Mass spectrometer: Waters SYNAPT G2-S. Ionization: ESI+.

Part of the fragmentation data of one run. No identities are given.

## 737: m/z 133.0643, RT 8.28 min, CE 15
100.957 [100] | 128.871 [92] | 121.090 [88] | 117.961 [64].

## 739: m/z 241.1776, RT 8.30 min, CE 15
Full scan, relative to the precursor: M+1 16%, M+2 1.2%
107.973 [100] | 134.106 [66] | 166.059 [60] | 125.101 [57] | 185.983 [55] | 236.028 [51] | 201.064 [49] | 113.992 [49] | 115.077 [48] | 198.067 [45] | 238.987 [45] | 172.084 [42] | 104.975 [40] | 158.020 [40] | 232.061 [38] | 165.187 [38] | 127.082 [37] | 103.927 [35] | 113.869 [35] | 204.790 [35] | 168.037 [35] | 119.087 [34].

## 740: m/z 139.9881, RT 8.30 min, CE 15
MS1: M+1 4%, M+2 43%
108.677 [100] | 102.466 [89] | 136.814 [54] | 100.957 [38].

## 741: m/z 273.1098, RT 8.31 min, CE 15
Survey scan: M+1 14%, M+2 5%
161.096 [100] | 213.114 [83] | 215.107 [65] | 151.058 [52] | 160.117 [50] | 150.054 [50] | 131.090 [42] | 255.309 [40] | 108.074 [38] | 199.103 [33] | 191.109 [31].

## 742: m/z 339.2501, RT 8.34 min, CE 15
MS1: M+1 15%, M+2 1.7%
324.090 [100] | 240.886 [73] | 214.160 [62] | 219.090 [57] | 170.051 [54] | 268.207 [49] | 321.158 [49] | 222.124 [38].

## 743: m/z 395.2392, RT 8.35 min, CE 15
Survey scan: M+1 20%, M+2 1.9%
205.033 [100] | 156.093 [93] | 395.242 [91] | 123.116 [60] | 155.091 [60] | 355.160 [58] | 102.985 [53] | 162.009 [46] | 239.176 [44] | 261.950 [44] | 301.080 [44] | 361.201 [44] | 120.009 [40].

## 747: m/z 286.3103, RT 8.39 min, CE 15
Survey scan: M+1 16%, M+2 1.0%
140.831 [100] | 119.086 [90] | 255.749 [81] | 247.168 [76] | 244.147 [74] | 156.040 [69] | 116.058 [67] | 226.161 [67] | 203.858 [55] | 146.094 [54] | 270.191 [52] | 171.103 [48] | 146.099 [46] | 114.967 [45] | 132.904 [45] | 177.860 [45] | 145.006 [43] | 162.068 [38] | 166.077 [38] | 193.872 [36] | 126.949 [33] | 197.083 [33].

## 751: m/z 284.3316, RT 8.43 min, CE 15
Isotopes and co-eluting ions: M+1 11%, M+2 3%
284.332 [100] | 174.794 [17] | 154.823 [14] | 176.859 [14] | 125.030 [12] | 178.081 [11] | 183.074 [11] | 235.201 [11] | 270.040 [11] | 102.871 [10] | 253.947 [10] | 166.916 [9] | 261.071 [9] | 142.171 [9] | 206.096 [9] | 218.188 [8] | 273.696 [8] | 280.855 [8] | 187.115 [8] | 273.245 [8] | 271.761 [8] | 132.046 [7].

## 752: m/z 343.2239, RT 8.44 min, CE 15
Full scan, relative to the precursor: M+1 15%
343.221 [100] | 224.811 [33] | 221.211 [29] | 183.062 [28] | 330.854 [23] | 245.162 [21] | 109.102 [20] | 180.934 [20] | 314.282 [20] | 185.095 [19] | 218.904 [19] | 315.189 [19] | 111.970 [18] | 216.877 [18] | 290.111 [17] | 259.117 [16] | 325.161 [16] | 327.803 [16] | 171.863 [16] | 300.828 [14] | 306.164 [14] | 341.681 [13].

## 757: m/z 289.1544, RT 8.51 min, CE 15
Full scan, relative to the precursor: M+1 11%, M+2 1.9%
232.998 [100] | 211.840 [95] | 263.070 [81] | 119.955 [77] | 242.024 [75] | 191.233 [74] | 140.962 [70] | 111.894 [67] | 133.139 [65] | 108.085 [60] | 206.225 [56] | 166.079 [53] | 216.165 [51] | 271.153 [51] | 204.174 [49] | 254.274 [47] | 197.187 [47] | 106.939 [46] | 115.103 [46] | 232.974 [46] | 250.917 [46] | 112.921 [44].

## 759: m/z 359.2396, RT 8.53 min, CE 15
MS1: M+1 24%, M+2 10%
359.245 [100] | 340.351 [16] | 233.086 [15] | 123.863 [15] | 299.183 [15] | 152.986 [14] | 119.088 [12] | 106.086 [11] | 204.099 [10] | 348.268 [8] | 170.014 [8] | 240.267 [8] | 188.192 [7].

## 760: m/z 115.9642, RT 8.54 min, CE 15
107.013 [100] | 106.747 [63].
